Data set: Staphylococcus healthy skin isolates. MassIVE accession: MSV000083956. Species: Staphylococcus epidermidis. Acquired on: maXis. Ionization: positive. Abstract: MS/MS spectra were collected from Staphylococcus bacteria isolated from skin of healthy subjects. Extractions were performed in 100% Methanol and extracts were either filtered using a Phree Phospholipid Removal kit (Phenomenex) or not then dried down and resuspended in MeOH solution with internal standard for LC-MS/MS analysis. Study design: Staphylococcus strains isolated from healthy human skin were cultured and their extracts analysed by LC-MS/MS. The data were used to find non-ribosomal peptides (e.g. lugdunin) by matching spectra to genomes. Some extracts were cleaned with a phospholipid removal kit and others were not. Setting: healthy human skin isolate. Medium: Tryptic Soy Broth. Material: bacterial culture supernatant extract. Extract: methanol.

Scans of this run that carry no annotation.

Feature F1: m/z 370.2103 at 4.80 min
{132.092, 3.04}
{166.121, 3.68}
{183.147, 5.76}
{206.058, 7.91}
{211.145, 5.86}
{229.155, 100.00}
{230.129, 4.20}
{230.158, 15.42}
{231.131, 4.00}
{273.136, 38.87}
{274.137, 6.33}
{301.130, 22.91}

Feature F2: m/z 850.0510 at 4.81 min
{129.104, 9.22}
{155.980, 5.27}
{213.088, 5.60}
{238.955, 7.14}
{245.129, 5.38}
{274.111, 6.15}
{276.974, 5.49}
{340.913, 6.26}
{352.183, 7.46}
{357.942, 5.60}
{404.224, 5.60}
{406.164, 7.14}
{411.205, 7.79}
{431.927, 5.49}
{498.205, 5.38}
{503.074, 5.71}
{517.214, 6.04}
{539.278, 6.48}
{599.307, 5.71}
{655.982, 10.21}
{675.974, 17.13}
{676.969, 6.81}
{702.369, 6.37}
{808.004, 100.00}
{808.918, 7.03}
{809.002, 10.65}
{810.011, 6.04}
{850.050, 31.62}

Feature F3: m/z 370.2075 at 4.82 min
{86.083, 3.22}
{86.098, 3.04}
{116.077, 4.71}
{132.106, 5.45}
{133.105, 4.52}
{183.148, 13.32}
{184.074, 5.02}
{186.103, 3.10}
{205.074, 3.04}
{206.055, 7.56}
{217.080, 3.96}
{229.156, 100.00}
{230.152, 12.89}
{231.124, 6.32}
{231.150, 3.90}
{245.049, 3.28}
{254.077, 4.40}
{273.138, 28.69}
{274.140, 8.24}
{301.132, 32.76}
{302.130, 6.20}

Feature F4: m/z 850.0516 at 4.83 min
{165.943, 10.36}
{186.094, 10.55}
{230.113, 11.82}
{235.114, 11.09}
{245.930, 14.72}
{246.917, 10.36}
{248.118, 11.82}
{263.139, 10.00}
{299.922, 11.27}
{341.185, 12.55}
{346.162, 10.55}
{366.159, 9.64}
{411.945, 12.00}
{424.397, 11.82}
{430.120, 11.27}
{431.951, 9.82}
{460.947, 10.91}
{563.968, 14.55}
{606.330, 10.36}
{654.153, 9.64}
{675.988, 10.18}
{677.949, 9.82}
{761.439, 10.18}
{802.873, 10.55}
{808.000, 100.00}
{808.900, 10.73}
{809.004, 32.74}
{850.048, 48.90}

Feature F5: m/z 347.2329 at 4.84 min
{116.068, 4.79}
{120.083, 10.57}
{128.062, 6.16}
{132.107, 4.99}
{144.099, 6.07}
{147.076, 4.31}
{188.150, 3.62}
{200.124, 4.50}
{200.165, 100.00}
{201.157, 4.01}
{202.172, 3.81}
{209.131, 4.01}
{229.156, 4.89}
{248.050, 4.79}
{251.139, 4.60}
{300.113, 3.81}
{324.231, 4.70}
{332.159, 5.97}
{334.158, 3.03}
{345.071, 4.01}

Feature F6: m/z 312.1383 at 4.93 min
{93.073, 5.01}
{95.086, 5.77}
{99.072, 5.39}
{115.075, 4.82}
{167.028, 3.88}
{167.065, 22.80}
{185.042, 4.92}
{185.074, 28.30}
{186.068, 9.84}
{195.048, 8.42}
{195.070, 8.89}
{206.065, 4.45}
{209.118, 4.26}
{213.066, 13.34}
{214.049, 4.35}
{223.151, 5.49}
{244.170, 4.54}
{248.112, 6.34}
{259.212, 6.62}
{266.126, 75.98}
{267.109, 5.58}
{267.136, 15.80}
{267.201, 4.54}
{277.216, 12.11}
{278.221, 6.15}
{289.057, 5.39}
{307.059, 6.24}
{312.139, 100.00}

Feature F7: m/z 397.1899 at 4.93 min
{185.073, 47.73}
{189.115, 21.81}
{210.114, 29.54}
{218.084, 25.00}
{238.104, 22.73}
{247.145, 32.28}
{265.113, 11.82}
{272.997, 15.91}
{280.143, 58.64}
{284.128, 10.46}
{307.057, 17.72}
{308.141, 71.39}
{309.147, 9.55}
{324.133, 23.63}
{373.048, 17.72}
{379.207, 11.36}
{379.317, 14.55}
{397.185, 100.00}

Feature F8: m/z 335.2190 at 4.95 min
{139.032, 13.38}
{153.065, 18.49}
{167.998, 6.32}
{211.137, 6.32}
{229.164, 10.95}
{243.142, 10.95}
{264.108, 12.65}
{293.111, 8.76}
{332.182, 11.92}
{335.215, 100.00}

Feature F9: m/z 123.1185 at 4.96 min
{80.049, 27.56}
{82.072, 28.44}
{105.073, 28.00}
{123.119, 100.00}

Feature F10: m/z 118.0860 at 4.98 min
{105.523, 14.17}
{118.087, 100.00}

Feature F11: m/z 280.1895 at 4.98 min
{120.074, 14.64}
{142.942, 10.03}
{182.099, 12.19}
{205.097, 18.15}
{220.095, 14.64}
{278.179, 9.75}
{278.207, 8.94}
{280.192, 100.00}

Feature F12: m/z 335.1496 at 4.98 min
{91.055, 7.25}
{136.073, 12.04}
{140.904, 3.24}
{165.052, 7.10}
{171.080, 4.32}
{171.103, 13.89}
{182.082, 100.00}
{186.168, 9.57}
{212.086, 6.48}
{215.137, 8.64}
{217.129, 7.41}
{252.115, 7.87}
{266.185, 10.34}
{275.051, 6.79}
{290.215, 7.10}
{291.224, 5.87}
{332.178, 5.25}
{333.155, 6.17}
